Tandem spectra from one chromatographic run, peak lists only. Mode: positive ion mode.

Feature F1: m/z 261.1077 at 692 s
| m/z | rel. int. |
|---|---|
| 261.110 | 999 |
| 256.941 | 120 |
| 254.938 | 91 |
| 241.897 | 70 |
| 238.945 | 61 |
| 234.955 | 111 |
| 218.926 | 73 |
| 178.947 | 73 |
| 150.914 | 70 |
| 81.068 | 93 |

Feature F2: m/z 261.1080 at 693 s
| m/z | rel. int. |
|---|---|
| 261.111 | 999 |
| 256.943 | 274 |
| 252.924 | 68 |
| 250.920 | 68 |
| 249.043 | 92 |
| 245.923 | 119 |
| 227.166 | 62 |
| 222.943 | 74 |
| 219.137 | 56 |
| 212.938 | 65 |
| 202.969 | 80 |
| 202.852 | 68 |
| 196.956 | 62 |
| 184.928 | 74 |
| 182.889 | 83 |
| 178.948 | 98 |
| 177.955 | 92 |
| 164.979 | 68 |
| 154.912 | 71 |
| 146.095 | 113 |
| 129.070 | 65 |
| 113.057 | 65 |

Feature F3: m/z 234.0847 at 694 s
| m/z | rel. int. |
|---|---|
| 229.951 | 116 |
| 215.113 | 146 |
| 211.939 | 999 |
| 211.820 | 146 |
| 210.944 | 152 |
| 209.990 | 219 |
| 193.934 | 268 |
| 188.925 | 268 |
| 181.043 | 158 |
| 174.902 | 189 |
| 170.913 | 268 |
| 166.992 | 134 |
| 136.933 | 244 |
| 105.035 | 146 |

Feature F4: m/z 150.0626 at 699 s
| m/z | rel. int. |
|---|---|
| 150.064 | 848 |
| 146.033 | 65 |
| 127.996 | 61 |
| 118.029 | 95 |
| 110.006 | 111 |
| 105.034 | 999 |

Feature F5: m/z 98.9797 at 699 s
| m/z | rel. int. |
|---|---|
| 96.008 | 999 |
| 90.946 | 208 |
| 89.001 | 171 |
| 87.005 | 689 |
| 80.973 | 134 |

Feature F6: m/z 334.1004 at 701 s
| m/z | rel. int. |
|---|---|
| 330.850 | 25 |
| 316.197 | 22 |
| 315.815 | 25 |
| 308.905 | 30 |
| 308.351 | 37 |
| 284.057 | 26 |
| 268.887 | 57 |
| 256.927 | 23 |
| 250.879 | 73 |
| 233.862 | 25 |
| 188.924 | 20 |
| 150.063 | 204 |
| 149.059 | 999 |
| 107.142 | 24 |
| 105.032 | 101 |
| 77.037 | 22 |

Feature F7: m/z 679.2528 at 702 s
| m/z | rel. int. |
|---|---|
| 653.866 | 108 |
| 560.837 | 92 |
| 556.195 | 88 |
| 527.240 | 102 |
| 509.725 | 108 |
| 488.749 | 75 |
| 479.068 | 82 |
| 437.693 | 79 |
| 436.800 | 82 |
| 418.813 | 79 |
| 398.864 | 102 |
| 393.996 | 82 |
| 380.824 | 79 |
| 366.140 | 337 |
| 365.136 | 999 |
| 365.087 | 233 |
| 338.114 | 180 |
| 337.106 | 518 |
| 336.984 | 75 |
| 225.153 | 79 |
| 163.078 | 151 |
| 105.035 | 138 |

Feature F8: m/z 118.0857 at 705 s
| m/z | rel. int. |
|---|---|
| 118.085 | 999 |
| 95.017 | 72 |

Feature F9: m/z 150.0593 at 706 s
| m/z | rel. int. |
|---|---|
| 150.059 | 409 |
| 137.058 | 63 |
| 135.053 | 66 |
| 106.035 | 66 |
| 105.034 | 999 |
| 91.060 | 88 |
| 77.038 | 63 |

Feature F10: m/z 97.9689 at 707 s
| m/z | rel. int. |
|---|---|
| 96.009 | 999 |
| 95.012 | 999 |
| 90.947 | 305 |
| 87.001 | 626 |
| 86.006 | 474 |

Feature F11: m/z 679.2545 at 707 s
| m/z | rel. int. |
|---|---|
| 604.692 | 80 |
| 603.239 | 99 |
| 594.577 | 77 |
| 583.994 | 65 |
| 546.728 | 71 |
| 544.864 | 62 |
| 537.765 | 74 |
| 513.445 | 74 |
| 511.818 | 87 |
| 504.921 | 62 |
| 502.702 | 102 |
| 462.783 | 62 |
| 454.811 | 77 |
| 436.237 | 74 |
| 365.134 | 999 |
| 352.823 | 71 |
| 352.207 | 84 |
| 338.108 | 173 |
| 337.103 | 281 |
| 329.852 | 77 |
| 214.953 | 84 |
| 147.065 | 93 |

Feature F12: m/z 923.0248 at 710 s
| m/z | rel. int. |
|---|---|
| 923.012 | 999 |
| 807.988 | 45 |
| 789.992 | 614 |
| 678.975 | 85 |
| 677.982 | 381 |
| 675.971 | 52 |
| 657.970 | 68 |
| 566.959 | 69 |
| 565.964 | 245 |
| 545.957 | 94 |
| 543.971 | 78 |
| 454.933 | 49 |
| 453.947 | 155 |
| 433.945 | 73 |
| 321.928 | 190 |
| 319.931 | 91 |
| 297.931 | 53 |
| 256.966 | 57 |
| 247.932 | 210 |
| 245.934 | 74 |
| 212.916 | 53 |
| 185.949 | 51 |

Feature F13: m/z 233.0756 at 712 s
| m/z | rel. int. |
|---|---|
| 233.079 | 999 |
| 229.955 | 49 |
| 229.914 | 47 |
| 218.928 | 49 |
| 218.068 | 37 |
| 217.938 | 35 |
| 217.144 | 54 |
| 215.015 | 42 |
| 211.941 | 111 |
| 211.053 | 72 |
| 209.071 | 51 |
| 197.021 | 57 |
| 190.963 | 56 |
| 178.998 | 49 |
| 170.918 | 45 |
| 164.984 | 37 |
| 163.078 | 49 |
| 137.133 | 35 |
| 107.081 | 37 |
| 105.033 | 170 |
| 93.071 | 35 |
| 88.863 | 59 |

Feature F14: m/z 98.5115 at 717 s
| m/z | rel. int. |
|---|---|
| 96.010 | 987 |
| 88.950 | 268 |
| 87.006 | 999 |

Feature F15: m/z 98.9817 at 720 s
| m/z | rel. int. |
|---|---|
| 98.984 | 999 |
| 96.010 | 115 |
| 87.004 | 205 |

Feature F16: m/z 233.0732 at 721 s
| m/z | rel. int. |
|---|---|
| 211.939 | 215 |
| 210.934 | 619 |
| 209.959 | 215 |
| 209.043 | 733 |
| 204.919 | 303 |
| 190.087 | 291 |
| 189.073 | 405 |
| 188.922 | 265 |
| 188.088 | 392 |
| 178.998 | 253 |
| 163.078 | 316 |
| 142.999 | 240 |
| 138.020 | 430 |
| 136.935 | 354 |
| 120.978 | 379 |
| 105.034 | 999 |
| 82.024 | 228 |

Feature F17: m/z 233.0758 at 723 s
| m/z | rel. int. |
|---|---|
| 233.077 | 999 |
| 218.068 | 56 |
| 211.965 | 41 |
| 211.940 | 118 |
| 209.065 | 143 |
| 201.934 | 97 |
| 200.932 | 72 |
| 198.895 | 66 |
| 197.969 | 95 |
| 197.005 | 69 |
| 188.927 | 100 |
| 182.993 | 49 |
| 181.034 | 61 |
| 170.128 | 64 |
| 163.078 | 148 |
| 150.973 | 49 |
| 149.014 | 64 |
| 130.985 | 56 |
| 97.065 | 82 |

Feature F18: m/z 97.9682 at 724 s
| m/z | rel. int. |
|---|---|
| 96.004 | 421 |
| 87.508 | 431 |
| 87.005 | 999 |
| 82.997 | 382 |

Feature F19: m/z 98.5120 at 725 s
| m/z | rel. int. |
|---|---|
| 96.009 | 901 |
| 90.947 | 196 |
| 88.025 | 102 |
| 87.003 | 999 |
| 77.999 | 95 |

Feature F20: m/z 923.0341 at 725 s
| m/z | rel. int. |
|---|---|
| 791.000 | 133 |
| 789.988 | 906 |
| 677.973 | 999 |
| 565.964 | 337 |
| 545.957 | 189 |
| 543.953 | 72 |
| 454.943 | 91 |
| 453.949 | 187 |
| 451.953 | 169 |
| 433.937 | 117 |
| 411.931 | 103 |
| 342.924 | 98 |
| 339.946 | 93 |
| 321.929 | 366 |
| 299.932 | 179 |
| 256.971 | 132 |
| 250.920 | 99 |
| 248.919 | 143 |
| 247.932 | 347 |
| 245.936 | 145 |
| 236.963 | 70 |
| 175.985 | 90 |

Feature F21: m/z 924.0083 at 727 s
| m/z | rel. int. |
|---|---|
| 924.020 | 26 |
| 922.010 | 999 |
| 921.899 | 29 |
| 789.988 | 109 |
| 677.973 | 81 |
| 565.962 | 29 |
| 453.944 | 22 |
| 319.931 | 20 |
| 247.932 | 37 |

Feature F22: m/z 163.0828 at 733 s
| m/z | rel. int. |
|---|---|
| 105.033 | 999 |
| 100.945 | 99 |
| 99.967 | 109 |
| 99.043 | 114 |
| 84.957 | 84 |

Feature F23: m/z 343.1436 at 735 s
| m/z | rel. int. |
|---|---|
| 328.872 | 58 |
| 317.853 | 32 |
| 306.860 | 47 |
| 300.993 | 49 |
| 295.045 | 34 |
| 293.899 | 35 |
| 280.876 | 47 |
| 266.997 | 35 |
| 266.896 | 38 |
| 248.025 | 49 |
| 244.953 | 40 |
| 238.996 | 64 |
| 230.996 | 43 |
| 213.983 | 41 |
| 202.043 | 31 |
| 181.002 | 43 |
| 164.080 | 157 |
| 163.075 | 999 |
| 149.061 | 61 |
| 141.130 | 35 |
| 105.032 | 259 |
| 81.033 | 55 |

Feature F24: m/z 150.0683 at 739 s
| m/z | rel. int. |
|---|---|
| 138.043 | 141 |
| 133.073 | 81 |
| 132.001 | 212 |
| 126.972 | 78 |
| 108.963 | 67 |
| 106.034 | 205 |
| 105.033 | 999 |
| 77.038 | 88 |

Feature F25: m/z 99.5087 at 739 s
| m/z | rel. int. |
|---|---|
| 96.011 | 999 |
| 87.007 | 336 |

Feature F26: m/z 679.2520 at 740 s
| m/z | rel. int. |
|---|---|
| 638.855 | 115 |
| 608.010 | 90 |
| 603.948 | 64 |
| 602.320 | 87 |
| 558.756 | 66 |
| 546.906 | 87 |
| 497.111 | 78 |
| 481.236 | 144 |
| 460.755 | 69 |
| 445.427 | 72 |
| 434.793 | 90 |
| 408.742 | 90 |
| 366.144 | 248 |
| 365.135 | 999 |
| 365.067 | 64 |
| 338.108 | 95 |
| 337.105 | 707 |
| 337.049 | 75 |
| 283.027 | 61 |
| 212.984 | 66 |
| 169.004 | 104 |
| 105.033 | 121 |

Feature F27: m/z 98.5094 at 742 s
| m/z | rel. int. |
|---|---|
| 96.008 | 767 |
| 95.976 | 209 |
| 95.012 | 279 |
| 87.007 | 999 |

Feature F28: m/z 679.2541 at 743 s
| m/z | rel. int. |
|---|---|
| 674.023 | 43 |
| 672.730 | 45 |
| 654.889 | 49 |
| 636.330 | 74 |
| 590.966 | 57 |
| 562.946 | 81 |
| 560.094 | 57 |
| 531.828 | 41 |
| 526.255 | 51 |
| 509.773 | 40 |
| 501.322 | 41 |
| 482.132 | 49 |
| 481.769 | 66 |
| 467.027 | 40 |
| 387.012 | 45 |
| 366.136 | 117 |
| 365.139 | 999 |
| 350.074 | 85 |
| 338.107 | 75 |
| 337.106 | 594 |
| 337.012 | 41 |
| 163.070 | 41 |

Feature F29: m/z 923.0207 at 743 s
| m/z | rel. int. |
|---|---|
| 923.014 | 999 |
| 807.986 | 42 |
| 790.992 | 102 |
| 789.993 | 534 |
| 678.974 | 68 |
| 677.976 | 578 |
| 655.980 | 42 |
| 565.965 | 109 |
| 546.970 | 51 |
| 545.960 | 87 |
| 453.960 | 115 |
| 433.941 | 87 |
| 341.931 | 54 |
| 339.945 | 50 |
| 321.928 | 173 |
| 319.936 | 54 |
| 291.937 | 46 |
| 250.912 | 184 |
| 247.935 | 152 |
| 245.937 | 55 |
| 243.938 | 40 |
| 238.957 | 63 |

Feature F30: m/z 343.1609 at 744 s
| m/z | rel. int. |
|---|---|
| 341.265 | 33 |
| 318.908 | 33 |
| 316.910 | 53 |
| 315.115 | 25 |
| 315.048 | 28 |
| 314.870 | 59 |
| 298.374 | 53 |
| 296.920 | 23 |
| 294.882 | 37 |
| 293.347 | 33 |
| 270.988 | 35 |
| 264.912 | 33 |
| 264.861 | 27 |
| 248.894 | 41 |
| 229.193 | 37 |
| 164.082 | 148 |
| 163.076 | 999 |
| 148.985 | 24 |
| 106.040 | 45 |
| 105.069 | 32 |
| 105.033 | 162 |
| 95.086 | 33 |

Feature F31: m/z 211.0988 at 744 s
| m/z | rel. int. |
|---|---|
| 207.053 | 62 |
| 206.933 | 68 |
| 204.945 | 52 |
| 199.047 | 32 |
| 196.969 | 54 |
| 188.926 | 98 |
| 187.929 | 36 |
| 183.912 | 38 |
| 182.937 | 54 |
| 170.912 | 72 |
| 150.064 | 115 |
| 149.058 | 999 |
| 141.093 | 56 |
| 113.050 | 68 |
| 106.027 | 42 |
| 105.033 | 824 |
| 97.991 | 44 |
| 77.036 | 50 |

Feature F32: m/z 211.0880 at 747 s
| m/z | rel. int. |
|---|---|
| 209.049 | 34 |
| 208.939 | 55 |
| 200.920 | 42 |
| 196.996 | 86 |
| 194.996 | 34 |
| 193.934 | 70 |
| 193.122 | 45 |
| 180.907 | 37 |
| 170.074 | 58 |
| 168.008 | 31 |
| 151.161 | 58 |
| 150.064 | 37 |
| 149.059 | 999 |
| 149.030 | 67 |
| 147.947 | 57 |
| 137.087 | 41 |
| 133.075 | 31 |
| 125.981 | 47 |
| 118.916 | 37 |
| 105.034 | 313 |

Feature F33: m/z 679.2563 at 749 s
| m/z | rel. int. |
|---|---|
| 641.075 | 46 |
| 619.871 | 49 |
| 600.177 | 62 |
| 598.280 | 71 |
| 597.447 | 60 |
| 524.884 | 55 |
| 480.903 | 42 |
| 456.751 | 44 |
| 453.955 | 42 |
| 442.129 | 46 |
| 434.672 | 42 |
| 412.763 | 46 |
| 366.142 | 249 |
| 365.135 | 999 |
| 338.108 | 205 |
| 337.102 | 545 |
| 313.816 | 49 |
| 242.940 | 44 |
| 233.089 | 64 |
| 201.050 | 62 |
| 149.064 | 49 |
| 106.043 | 46 |

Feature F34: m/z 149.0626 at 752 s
| m/z | rel. int. |
|---|---|
| 149.060 | 999 |
| 130.003 | 22 |
| 112.076 | 12 |
| 105.033 | 254 |
| 95.048 | 21 |
| 87.045 | 15 |

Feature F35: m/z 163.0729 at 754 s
| m/z | rel. int. |
|---|---|
| 163.075 | 999 |
| 136.993 | 49 |
| 127.073 | 76 |
| 116.972 | 89 |
| 105.032 | 367 |

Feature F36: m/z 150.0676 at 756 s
| m/z | rel. int. |
|---|---|
| 144.985 | 127 |
| 132.005 | 169 |
| 131.927 | 162 |
| 122.011 | 106 |
| 106.036 | 88 |
| 105.032 | 999 |
| 95.050 | 113 |

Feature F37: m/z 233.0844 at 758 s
| m/z | rel. int. |
|---|---|
| 228.976 | 131 |
| 222.929 | 157 |
| 219.854 | 163 |
| 218.073 | 111 |
| 212.928 | 150 |
| 210.940 | 170 |
| 209.941 | 124 |
| 209.071 | 522 |
| 201.925 | 150 |
| 197.012 | 320 |
| 195.020 | 157 |
| 192.973 | 183 |
| 184.938 | 163 |
| 180.925 | 300 |
| 163.072 | 235 |
| 162.946 | 261 |
| 113.058 | 222 |
| 105.033 | 999 |

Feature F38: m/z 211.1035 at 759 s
| m/z | rel. int. |
|---|---|
| 206.935 | 40 |
| 204.992 | 82 |
| 201.021 | 34 |
| 193.929 | 36 |
| 188.923 | 32 |
| 166.083 | 32 |
| 153.095 | 34 |
| 151.098 | 40 |
| 150.065 | 122 |
| 150.043 | 46 |
| 149.060 | 999 |
| 143.993 | 56 |
| 135.124 | 60 |
| 132.080 | 44 |
| 106.037 | 38 |
| 105.033 | 426 |
| 103.075 | 40 |
| 77.037 | 48 |

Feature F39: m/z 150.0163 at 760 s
| m/z | rel. int. |
|---|---|
| 150.016 | 203 |
| 133.925 | 73 |
| 131.995 | 77 |
| 118.913 | 122 |
| 106.039 | 126 |
| 105.033 | 999 |
| 77.038 | 93 |

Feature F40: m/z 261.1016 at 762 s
| m/z | rel. int. |
|---|---|
| 256.955 | 911 |
| 222.045 | 999 |
| 221.031 | 676 |
| 204.830 | 529 |
| 198.013 | 705 |
| 138.989 | 823 |
| 120.959 | 676 |
| 97.102 | 500 |

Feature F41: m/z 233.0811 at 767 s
| m/z | rel. int. |
|---|---|
| 233.078 | 999 |
| 215.161 | 23 |
| 215.018 | 29 |
| 209.068 | 196 |
| 188.926 | 29 |
| 186.939 | 27 |
| 174.100 | 25 |
| 170.907 | 38 |
| 106.037 | 26 |
| 105.033 | 178 |

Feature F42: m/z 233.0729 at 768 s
| m/z | rel. int. |
|---|---|
| 219.006 | 540 |
| 218.067 | 275 |
| 215.034 | 194 |
| 212.915 | 326 |
| 209.068 | 999 |
| 208.871 | 245 |
| 205.033 | 224 |
| 181.097 | 255 |
| 179.002 | 255 |
| 174.988 | 245 |
| 105.031 | 387 |

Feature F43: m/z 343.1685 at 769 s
| m/z | rel. int. |
|---|---|
| 331.217 | 41 |
| 329.383 | 45 |
| 321.106 | 39 |
| 319.977 | 54 |
| 313.133 | 56 |
| 312.890 | 39 |
| 303.039 | 66 |
| 299.126 | 54 |
| 288.025 | 70 |
| 230.992 | 39 |
| 215.023 | 49 |
| 212.942 | 62 |
| 203.019 | 37 |
| 195.010 | 64 |
| 164.075 | 62 |
| 163.074 | 999 |
| 163.042 | 56 |
| 150.988 | 37 |
| 149.056 | 47 |
| 106.035 | 103 |
| 105.033 | 367 |
| 105.004 | 76 |

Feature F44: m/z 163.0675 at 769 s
| m/z | rel. int. |
|---|---|
| 160.074 | 126 |
| 138.059 | 120 |
| 131.038 | 91 |
| 128.952 | 82 |
| 122.031 | 176 |
| 117.979 | 66 |
| 105.035 | 999 |
| 99.044 | 76 |
| 96.027 | 126 |

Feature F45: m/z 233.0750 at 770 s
| m/z | rel. int. |
|---|---|
| 233.078 | 999 |
| 227.931 | 32 |
| 218.068 | 156 |
| 215.021 | 26 |
| 211.919 | 31 |
| 209.953 | 28 |
| 209.066 | 130 |
| 208.928 | 36 |
| 197.004 | 45 |
| 195.926 | 19 |
| 193.081 | 43 |
| 191.935 | 36 |
| 177.000 | 33 |
| 172.929 | 27 |
| 164.985 | 24 |
| 163.000 | 19 |
| 162.935 | 26 |
| 161.001 | 43 |
| 132.938 | 37 |
| 126.973 | 30 |
| 105.032 | 55 |

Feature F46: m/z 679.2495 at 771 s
| m/z | rel. int. |
|---|---|
| 658.431 | 54 |
| 601.455 | 64 |
| 596.684 | 56 |
| 500.822 | 89 |
| 492.924 | 50 |
| 444.827 | 64 |
| 429.127 | 54 |
| 428.435 | 48 |
| 396.955 | 48 |
| 384.926 | 58 |
| 366.240 | 66 |
| 366.148 | 66 |
| 365.138 | 999 |
| 365.053 | 89 |
| 364.162 | 48 |
| 338.111 | 139 |
| 337.103 | 624 |
| 322.848 | 48 |
| 261.106 | 50 |
| 233.089 | 62 |
| 186.076 | 50 |
| 117.876 | 89 |

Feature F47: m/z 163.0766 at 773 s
| m/z | rel. int. |
|---|---|
| 163.074 | 999 |
| 149.973 | 70 |
| 146.015 | 58 |
| 119.049 | 61 |
| 116.971 | 74 |
| 113.966 | 86 |
| 106.030 | 52 |
| 105.033 | 579 |

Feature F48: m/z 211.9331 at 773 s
| m/z | rel. int. |
|---|---|
| 209.014 | 35 |
| 193.922 | 37 |
| 190.965 | 44 |
| 179.004 | 42 |
| 175.143 | 44 |
| 150.064 | 125 |
| 149.931 | 59 |
| 149.061 | 999 |
| 144.001 | 34 |
| 105.033 | 189 |
| 93.071 | 49 |
| 84.961 | 76 |
| 79.049 | 61 |
| 77.040 | 45 |

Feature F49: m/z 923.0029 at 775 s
| m/z | rel. int. |
|---|---|
| 808.004 | 118 |
| 790.985 | 132 |
| 789.991 | 999 |
| 679.974 | 98 |
| 678.964 | 159 |
| 677.974 | 665 |
| 657.959 | 91 |
| 565.962 | 295 |
| 563.974 | 111 |
| 545.953 | 99 |
| 454.939 | 93 |
| 453.940 | 165 |
| 433.936 | 125 |
| 339.946 | 96 |
| 321.927 | 382 |
| 320.921 | 129 |
| 319.939 | 122 |
| 250.911 | 202 |
| 248.924 | 94 |
| 247.934 | 219 |
| 229.922 | 111 |
| 175.986 | 125 |

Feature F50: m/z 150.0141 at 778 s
| m/z | rel. int. |
|---|---|
| 150.013 | 261 |
| 147.056 | 93 |
| 132.006 | 53 |
| 126.998 | 62 |
| 122.015 | 205 |
| 105.033 | 999 |
| 95.050 | 118 |
| 89.015 | 93 |
| 88.014 | 71 |
| 80.995 | 124 |

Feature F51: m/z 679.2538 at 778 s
| m/z | rel. int. |
|---|---|
| 634.567 | 41 |
| 582.906 | 44 |
| 544.002 | 47 |
| 542.604 | 57 |
| 523.341 | 43 |
| 501.960 | 38 |
| 484.796 | 34 |
| 482.172 | 38 |
| 465.188 | 48 |
| 451.888 | 37 |
| 451.858 | 38 |
| 437.003 | 35 |
| 385.917 | 34 |
| 366.139 | 172 |
| 365.277 | 38 |
| 365.138 | 999 |
| 365.063 | 32 |
| 338.111 | 76 |
| 337.105 | 704 |
| 233.072 | 41 |
| 143.083 | 32 |
| 105.032 | 41 |

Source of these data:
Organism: Homo sapiens
MS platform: maXis
Material: feces
Dataset: Danone fermentation study
Tags: fecal, fermentation, fermented foods
